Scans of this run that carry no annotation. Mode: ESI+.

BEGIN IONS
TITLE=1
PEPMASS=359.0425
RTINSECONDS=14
359.042 100
324.019 2
315.053 5
312.948 2
302.040 3
301.033 5
299.992 2
287.026 3
271.069 3
270.050 5
269.046 25
255.029 4
253.719 2
243.031 2
241.018 2
233.053 2
224.861 2
199.988 5
195.992 2
132.002 10
106.951 4
96.920 10
END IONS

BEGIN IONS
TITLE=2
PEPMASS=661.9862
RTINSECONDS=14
659.989 60
602.801 18
592.855 23
576.886 25
530.877 16
492.908 31
476.938 39
460.963 35
418.974 16
416.804 18
408.766 17
402.999 26
396.999 16
294.866 16
219.027 38
216.922 49
207.013 28
203.055 27
191.036 17
114.891 33
112.893 100
96.922 17
END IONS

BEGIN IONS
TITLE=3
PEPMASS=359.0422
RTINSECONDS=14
359.041 100
357.123 1
341.031 1
315.050 5
313.037 3
301.038 10
287.059 2
283.029 1
278.885 1
272.072 1
270.047 3
269.049 32
262.860 1
257.047 3
255.032 3
254.064 1
241.971 1
226.003 2
204.024 6
164.029 1
146.018 2
112.891 2
END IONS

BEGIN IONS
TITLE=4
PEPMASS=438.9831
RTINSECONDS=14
404.003 9
403.006 100
381.025 12
320.842 3
261.013 6
260.814 4
256.819 3
224.880 4
203.050 4
200.867 4
199.989 4
198.861 4
96.921 5
82.945 4
80.947 11
END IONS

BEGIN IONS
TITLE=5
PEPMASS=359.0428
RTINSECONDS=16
359.042 100
341.025 2
339.043 1
315.052 6
301.034 6
287.058 1
271.062 4
269.047 22
257.051 4
255.033 2
243.036 1
229.053 1
222.034 1
212.907 1
204.022 6
199.989 9
178.062 1
178.006 2
134.016 1
127.168 2
112.894 1
84.010 1
END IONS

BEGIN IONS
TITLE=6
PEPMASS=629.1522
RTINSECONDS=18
629.158 9
338.063 15
337.060 100
315.080 11
END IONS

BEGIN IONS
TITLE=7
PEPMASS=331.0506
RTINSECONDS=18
331.050 100
314.963 4
305.063 28
290.043 4
287.055 20
269.046 10
261.074 9
244.975 5
243.065 15
227.036 4
225.055 13
217.086 8
216.018 4
203.054 5
200.029 5
199.071 7
190.011 3
182.033 6
181.054 6
164.029 7
138.022 5
98.914 4
END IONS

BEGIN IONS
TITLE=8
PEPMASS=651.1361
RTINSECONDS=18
651.134 27
403.005 4
360.044 7
359.043 50
316.082 9
315.079 100
269.046 6
203.048 3
END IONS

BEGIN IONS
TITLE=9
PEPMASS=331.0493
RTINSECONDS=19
331.051 100
329.087 2
317.055 2
305.066 10
304.936 2
288.057 3
287.056 11
269.036 3
261.074 4
244.071 2
243.064 7
225.050 12
208.995 2
203.048 4
197.022 2
189.053 2
179.049 2
162.057 2
151.020 2
128.003 2
104.993 2
96.914 2
END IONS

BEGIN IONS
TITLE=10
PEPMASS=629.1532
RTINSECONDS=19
629.155 10
338.063 13
337.061 100
315.081 13
END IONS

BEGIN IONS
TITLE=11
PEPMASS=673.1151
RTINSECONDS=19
673.116 100
569.027 4
520.500 5
514.026 4
494.044 4
460.966 6
454.958 8
436.956 5
397.989 4
382.027 7
381.023 59
377.017 4
375.002 6
359.042 11
339.072 4
338.061 15
337.059 66
331.038 4
323.020 7
316.078 20
315.076 72
203.055 8
END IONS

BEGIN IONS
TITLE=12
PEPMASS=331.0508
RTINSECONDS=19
331.050 100
305.064 21
288.058 9
287.051 14
261.076 5
243.065 12
234.029 4
227.047 4
225.054 9
222.023 3
217.089 4
208.051 7
203.050 5
199.076 7
199.035 4
198.127 6
195.039 4
169.033 4
165.032 4
164.920 5
162.049 3
150.976 3
END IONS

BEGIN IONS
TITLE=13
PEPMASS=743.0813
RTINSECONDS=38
724.004 5
717.976 5
704.072 4
653.987 9
653.899 9
646.175 8
645.998 9
645.011 26
644.010 100
641.932 4
621.987 5
578.034 7
570.716 9
540.995 5
414.868 10
326.972 7
END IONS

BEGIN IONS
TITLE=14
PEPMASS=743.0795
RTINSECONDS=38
705.995 11
683.116 6
681.094 5
674.074 5
664.049 7
647.624 8
646.015 4
645.009 35
644.503 7
644.013 100
627.095 4
622.221 5
591.071 6
584.495 5
570.912 8
552.853 9
537.111 7
508.997 7
485.991 10
397.006 5
273.093 6
210.049 6
END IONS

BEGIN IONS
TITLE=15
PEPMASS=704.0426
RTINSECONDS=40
701.931 4
679.063 6
646.011 12
645.024 27
644.509 8
644.010 100
643.917 9
615.049 6
603.930 6
590.978 5
582.021 6
539.748 6
504.060 5
467.940 5
463.002 5
455.961 5
384.817 8
375.010 4
210.049 26
END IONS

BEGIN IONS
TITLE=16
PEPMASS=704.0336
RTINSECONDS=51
695.985 8
647.018 5
646.026 10
645.250 3
645.029 15
644.968 4
644.012 100
643.898 4
642.940 5
602.020 10
582.941 4
549.898 5
523.023 3
482.811 6
477.149 4
456.109 3
438.912 4
436.671 5
428.849 5
426.890 3
357.276 7
350.997 4
END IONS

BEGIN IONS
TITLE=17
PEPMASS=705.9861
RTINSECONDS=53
705.988 13
646.027 4
645.018 10
644.012 100
641.417 3
END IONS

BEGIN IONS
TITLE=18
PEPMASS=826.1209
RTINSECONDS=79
762.908 5
702.829 6
674.421 9
658.741 5
646.043 4
644.002 9
630.938 7
624.046 7
623.025 29
622.028 100
590.719 8
556.613 6
539.994 11
528.075 5
435.771 6
414.950 5
411.024 5
312.895 7
291.006 6
211.131 7
206.101 6
205.099 30
END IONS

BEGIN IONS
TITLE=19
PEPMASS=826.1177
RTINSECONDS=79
702.896 4
645.021 5
644.022 9
643.986 4
624.047 3
623.032 10
622.963 4
622.390 3
622.088 7
622.026 100
603.889 4
558.001 4
496.963 4
470.129 5
448.105 4
426.880 4
314.984 3
308.995 3
206.098 7
206.055 3
205.094 29
188.066 11
END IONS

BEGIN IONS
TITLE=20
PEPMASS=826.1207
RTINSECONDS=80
764.513 5
747.009 7
645.021 6
623.036 12
622.027 100
619.923 5
584.925 6
558.018 10
499.995 8
491.050 5
477.999 6
476.866 8
378.004 5
249.056 6
227.073 6
208.971 7
207.061 9
206.101 7
205.096 61
189.070 11
188.069 58
175.027 13
END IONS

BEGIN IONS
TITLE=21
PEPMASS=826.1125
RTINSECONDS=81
770.086 3
707.043 4
644.006 4
623.029 17
622.026 100
621.935 4
604.784 4
558.236 3
558.021 5
539.973 4
477.966 5
417.074 4
405.977 4
405.004 3
206.099 4
205.096 24
188.070 22
80.950 4
END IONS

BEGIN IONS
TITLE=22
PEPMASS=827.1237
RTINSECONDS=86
705.836 5
629.025 5
624.005 4
623.029 29
622.030 100
606.086 4
597.115 4
590.966 4
560.635 4
535.981 5
476.005 3
457.979 5
418.052 4
390.898 4
296.928 5
289.938 5
289.901 4
237.079 4
227.920 5
205.096 27
188.067 29
175.037 5
END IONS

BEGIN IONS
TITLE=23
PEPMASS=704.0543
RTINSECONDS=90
645.013 13
644.011 100
642.001 3
634.073 5
602.024 5
600.037 4
562.901 3
427.894 3
150.961 3
END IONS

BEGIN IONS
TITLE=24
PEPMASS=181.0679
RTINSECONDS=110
181.070 100
164.982 7
142.059 6
141.955 13
139.962 3
124.047 7
113.966 6
END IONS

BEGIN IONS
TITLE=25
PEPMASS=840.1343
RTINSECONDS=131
777.569 6
735.685 6
720.725 6
716.953 11
680.932 5
645.022 39
644.074 9
644.011 100
643.932 5
586.932 8
557.826 8
557.749 9
518.836 5
510.693 7
481.971 8
417.135 6
376.986 6
332.732 12
315.959 5
223.098 6
203.992 7
132.991 8
END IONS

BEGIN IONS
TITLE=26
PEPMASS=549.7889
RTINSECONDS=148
549.784 100
541.274 3
540.781 5
533.779 3
488.314 3
473.243 3
449.492 3
435.165 3
431.038 3
396.964 2
331.192 2
324.140 10
297.150 5
296.155 9
294.099 3
271.171 2
270.115 3
191.778 3
173.129 4
159.089 5
155.093 2
110.070 16
END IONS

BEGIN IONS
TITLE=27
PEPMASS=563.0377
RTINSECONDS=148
561.317 7
560.780 8
480.905 6
476.178 6
471.042 6
468.954 9
461.433 7
435.864 8
372.970 6
362.148 6
342.071 6
337.168 6
316.996 7
314.996 12
312.027 5
296.004 9
294.999 14
294.011 14
293.009 100
284.889 6
175.031 6
156.006 9
END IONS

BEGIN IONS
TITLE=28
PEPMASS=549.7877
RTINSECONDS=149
549.789 100
541.779 6
540.790 5
493.989 6
489.333 8
481.758 5
470.132 5
325.151 14
324.147 16
306.110 8
297.155 13
296.149 9
293.010 7
247.114 6
197.090 6
175.120 7
171.079 5
169.073 5
158.086 6
149.020 4
111.071 5
110.072 16
END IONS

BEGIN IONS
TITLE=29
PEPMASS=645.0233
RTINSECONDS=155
636.671 28
629.076 48
584.824 52
581.764 28
576.923 45
572.604 38
570.943 38
565.877 33
541.025 57
528.234 48
513.775 29
501.049 31
494.897 28
475.051 100
462.500 59
458.876 53
416.794 43
370.998 43
309.177 59
299.022 52
293.013 41
226.955 40
END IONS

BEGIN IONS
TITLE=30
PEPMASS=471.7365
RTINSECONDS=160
425.049 5
406.694 6
397.190 5
341.186 9
326.138 6
325.158 6
324.148 10
306.117 10
300.107 5
296.150 8
288.105 6
279.120 5
246.179 4
245.184 25
195.080 4
169.076 5
133.105 5
132.099 64
120.079 7
110.073 18
87.099 16
86.095 100
END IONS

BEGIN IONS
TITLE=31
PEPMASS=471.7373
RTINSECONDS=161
464.722 8
456.739 8
453.184 13
380.985 10
370.941 13
356.087 14
354.866 9
342.809 10
332.150 9
301.112 14
296.148 18
291.900 11
263.037 9
247.200 9
245.182 32
201.126 16
190.937 8
173.126 9
132.098 60
86.097 100
82.945 11
80.947 9
END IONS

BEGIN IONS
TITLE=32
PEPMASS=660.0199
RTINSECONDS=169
657.029 77
614.808 73
598.755 100
590.832 77
556.951 83
541.307 88
541.104 77
540.946 85
539.745 73
515.945 75
515.814 87
508.911 77
498.817 96
495.079 96
475.186 71
464.201 88
368.139 71
299.144 75
272.000 81
271.038 73
242.933 73
83.021 87
END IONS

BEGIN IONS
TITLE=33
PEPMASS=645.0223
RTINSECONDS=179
642.892 52
639.011 55
623.227 100
619.189 76
587.268 57
585.853 62
546.964 57
514.792 71
498.863 50
494.838 86
485.881 74
437.952 90
435.982 90
424.773 40
404.002 90
392.873 40
355.004 45
350.901 69
347.148 52
331.020 79
290.978 43
265.917 40
END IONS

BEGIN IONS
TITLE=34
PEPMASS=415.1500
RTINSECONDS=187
415.154 100
413.273 11
412.269 12
408.012 10
394.038 9
377.955 10
372.144 9
354.989 12
323.136 10
321.131 14
315.144 9
308.112 11
299.137 13
298.118 10
293.759 9
292.241 11
160.945 10
147.115 10
142.939 91
141.052 10
132.847 9
80.949 11
END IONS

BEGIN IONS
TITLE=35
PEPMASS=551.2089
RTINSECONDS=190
549.224 8
528.907 11
513.136 8
511.191 8
503.118 8
488.890 7
469.114 7
435.186 8
433.173 7
416.152 7
413.173 7
376.174 25
375.180 100
357.008 8
338.263 9
234.946 13
232.892 13
219.058 7
216.920 8
212.903 6
199.015 8
197.046 7
END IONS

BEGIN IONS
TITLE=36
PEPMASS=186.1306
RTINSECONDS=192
186.132 32
181.125 59
164.113 13
163.115 100
160.082 7
145.104 44
107.049 11
84.957 7
80.026 9
75.024 5
END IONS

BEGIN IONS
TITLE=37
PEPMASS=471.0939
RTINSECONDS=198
432.954 11
427.158 10
414.132 4
413.144 5
370.775 5
342.131 5
319.120 9
311.204 9
306.885 9
306.849 8
298.992 5
297.163 8
290.852 14
271.204 24
245.027 11
240.931 5
202.895 7
200.894 7
164.918 100
161.966 6
142.936 26
END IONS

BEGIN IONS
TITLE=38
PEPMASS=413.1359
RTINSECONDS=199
413.140 16
253.187 4
160.948 9
144.933 11
143.939 4
142.937 100
END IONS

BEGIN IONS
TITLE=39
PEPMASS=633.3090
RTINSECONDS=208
633.308 100
631.281 5
612.368 8
531.202 5
458.274 14
457.278 59
418.341 5
407.135 5
399.327 5
381.319 5
351.925 6
351.132 5
318.837 5
282.240 7
281.242 52
232.936 5
228.938 5
199.021 17
177.120 5
142.939 6
125.102 5
97.098 5
END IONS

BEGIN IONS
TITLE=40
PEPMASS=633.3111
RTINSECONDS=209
633.310 100
630.299 17
605.178 14
575.091 12
550.243 16
524.600 12
512.322 12
458.279 13
457.278 59
457.207 12
454.227 13
400.314 12
381.313 14
337.119 15
300.105 20
283.246 12
282.243 12
281.244 51
271.112 15
259.265 13
218.034 16
199.021 20
END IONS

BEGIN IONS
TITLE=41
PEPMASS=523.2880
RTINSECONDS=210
523.292 59
486.263 9
475.101 9
466.127 11
445.226 9
434.938 11
424.882 9
394.910 9
379.939 12
369.025 14
349.281 10
348.260 15
347.253 100
345.242 32
342.941 13
329.244 10
287.198 10
268.262 12
214.082 12
144.961 10
126.970 11
111.122 16
END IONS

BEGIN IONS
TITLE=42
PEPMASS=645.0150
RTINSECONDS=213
645.010 100
622.028 48
605.016 31
589.059 40
585.077 63
561.983 31
551.047 36
541.116 37
539.195 33
501.872 36
501.106 36
497.751 49
471.333 43
470.245 41
426.878 31
410.895 31
333.137 41
301.104 37
219.002 45
190.967 51
161.016 45
143.942 39
END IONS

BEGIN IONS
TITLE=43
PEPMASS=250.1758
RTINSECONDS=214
250.173 100
235.098 10
210.942 10
190.003 6
167.996 10
END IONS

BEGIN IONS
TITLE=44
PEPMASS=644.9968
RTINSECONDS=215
631.285 36
590.760 48
538.978 43
538.755 62
522.882 64
518.987 33
496.940 42
496.802 38
471.294 100
470.055 38
438.888 33
430.174 35
415.081 35
352.802 43
334.822 35
219.131 35
205.144 62
199.017 35
191.918 48
135.001 61
132.859 46
121.007 46
END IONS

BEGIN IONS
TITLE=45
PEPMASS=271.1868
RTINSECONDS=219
271.187 100
255.157 9
144.990 6
137.128 6
135.043 6
133.980 6
115.073 6
111.019 7
81.067 8
END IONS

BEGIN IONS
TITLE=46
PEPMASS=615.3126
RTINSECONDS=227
612.365 15
599.865 15
544.212 14
534.240 16
531.103 20
491.227 14
490.229 17
488.894 21
488.058 14
484.833 14
401.347 19
325.150 35
320.882 19
315.161 15
314.161 15
313.154 100
303.169 19
274.926 19
213.967 17
206.945 25
202.089 15
135.120 20
END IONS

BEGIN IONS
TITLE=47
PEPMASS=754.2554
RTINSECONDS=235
737.241 5
736.239 6
587.270 4
585.263 25
584.262 100
538.963 4
533.061 4
469.130 5
468.133 12
456.143 4
451.117 9
450.112 19
450.057 6
422.981 4
317.091 12
301.148 4
300.136 9
299.137 67
298.137 4
288.141 9
286.132 6
164.919 4
END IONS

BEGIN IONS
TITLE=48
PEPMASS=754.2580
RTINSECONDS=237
736.256 16
654.759 5
648.691 8
586.281 5
585.275 48
584.260 100
584.189 11
494.931 7
468.121 9
457.392 7
456.126 13
450.113 26
346.879 6
341.182 7
300.140 10
299.137 46
286.133 10
269.091 6
227.110 6
136.048 6
118.990 10
82.944 6
END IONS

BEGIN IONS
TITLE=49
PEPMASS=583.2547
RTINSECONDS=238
583.260 100
567.244 9
539.233 9
510.231 7
503.200 8
466.506 10
441.939 13
396.874 10
345.150 12
322.877 12
320.881 9
299.128 12
297.126 29
287.134 11
254.133 12
253.143 16
246.130 10
238.093 8
235.831 9
227.115 11
119.086 10
80.944 15
END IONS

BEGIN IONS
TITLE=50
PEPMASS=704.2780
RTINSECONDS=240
691.590 7
647.001 6
646.002 9
645.021 19
644.010 100
643.416 9
617.210 10
617.033 8
584.200 8
520.873 8
485.254 9
432.892 9
418.140 20
406.134 14
396.783 10
388.846 6
374.852 11
337.161 7
299.133 7
281.862 8
271.142 16
206.931 13
END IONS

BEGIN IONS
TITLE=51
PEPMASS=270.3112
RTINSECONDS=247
270.312 100
247.118 12
230.877 7
197.153 11
186.220 8
125.095 11
END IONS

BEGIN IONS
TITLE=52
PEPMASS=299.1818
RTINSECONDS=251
299.183 100
297.203 4
253.180 16
253.141 4
252.797 4
137.094 3
END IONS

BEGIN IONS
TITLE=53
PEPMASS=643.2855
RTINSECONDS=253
643.285 100
641.264 9
527.261 9
496.820 10
461.198 16
446.845 8
430.825 8
401.266 6
400.821 9
394.879 8
389.783 9
363.023 6
353.165 8
352.148 6
336.913 6
334.202 7
334.145 15
287.119 6
283.023 23
265.002 10
187.146 6
176.994 14
END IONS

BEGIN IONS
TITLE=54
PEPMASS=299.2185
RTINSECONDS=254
299.218 100
297.179 3
297.126 5
238.941 3
232.870 3
96.050 4
END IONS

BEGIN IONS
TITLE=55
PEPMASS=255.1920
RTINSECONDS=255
255.193 100
249.002 8
233.105 9
219.199 5
187.146 6
177.031 9
138.903 11
END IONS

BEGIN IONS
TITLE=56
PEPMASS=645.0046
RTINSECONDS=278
645.013 100
621.950 26
566.434 26
554.087 48
529.301 22
528.849 25
520.294 24
493.129 31
440.253 24
417.997 30
417.795 24
371.838 44
343.167 26
343.055 33
335.123 25
320.899 28
304.970 33
299.846 35
296.887 22
295.187 31
219.172 31
80.946 30
END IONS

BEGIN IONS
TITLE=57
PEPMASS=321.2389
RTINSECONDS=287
321.237 100
319.214 5
302.913 6
286.276 8
281.205 12
256.800 6
220.861 10
139.111 5
END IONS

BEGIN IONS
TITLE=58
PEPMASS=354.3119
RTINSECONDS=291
352.146 6
348.260 6
343.275 10
338.334 5
334.259 5
333.294 13
331.300 100
320.167 9
314.288 6
313.290 13
296.280 5
257.235 10
203.173 10
203.144 12
199.067 6
161.016 7
158.964 8
135.088 8
113.077 9
80.946 13
77.004 9
75.027 7
END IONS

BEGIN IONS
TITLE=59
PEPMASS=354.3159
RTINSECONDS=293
354.321 41
350.313 12
333.302 13
332.301 21
331.303 100
331.267 19
319.261 10
314.290 28
313.294 22
311.273 10
301.725 12
297.296 12
275.234 10
272.131 11
141.114 10
131.082 10
129.074 13
99.113 11
97.104 10
95.016 11
79.000 14
77.005 12
END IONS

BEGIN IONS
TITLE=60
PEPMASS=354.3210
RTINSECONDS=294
354.319 84
349.307 12
333.317 10
332.300 53
331.301 100
313.292 19
311.271 10
288.243 9
251.087 13
223.130 11
205.192 10
191.146 13
147.112 13
147.083 12
131.086 21
121.060 11
111.119 13
101.041 16
97.102 10
83.083 11
77.004 34
75.026 10
END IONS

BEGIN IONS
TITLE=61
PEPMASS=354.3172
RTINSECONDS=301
354.317 27
349.322 12
333.293 6
333.116 9
332.300 47
332.264 8
331.301 100
330.107 7
314.290 9
313.960 9
313.287 40
313.236 6
298.302 11
295.285 16
251.264 12
241.143 10
155.083 7
147.081 21
111.062 8
93.039 9
77.001 10
75.026 7
END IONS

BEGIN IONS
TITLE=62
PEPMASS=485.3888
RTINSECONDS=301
482.337 100
469.095 52
431.348 79
423.372 54
421.334 48
413.337 54
388.223 51
347.885 54
347.249 69
336.260 69
320.266 56
299.251 75
253.211 56
246.151 61
233.182 66
189.162 49
165.123 61
158.119 46
155.105 46
123.086 90
109.102 46
83.086 49
END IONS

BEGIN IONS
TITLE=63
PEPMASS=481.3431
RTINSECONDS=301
479.339 100
475.324 43
465.822 37
460.301 41
445.342 30
432.357 41
431.357 36
429.339 87
418.811 38
416.073 32
413.352 37
339.252 95
331.825 48
317.206 40
299.259 60
290.178 34
272.233 43
267.268 41
257.202 30
193.012 34
174.877 33
149.023 45
END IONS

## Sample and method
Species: Homo sapiens
Mass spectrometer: maXis
Title: DrugMetabolism
Repository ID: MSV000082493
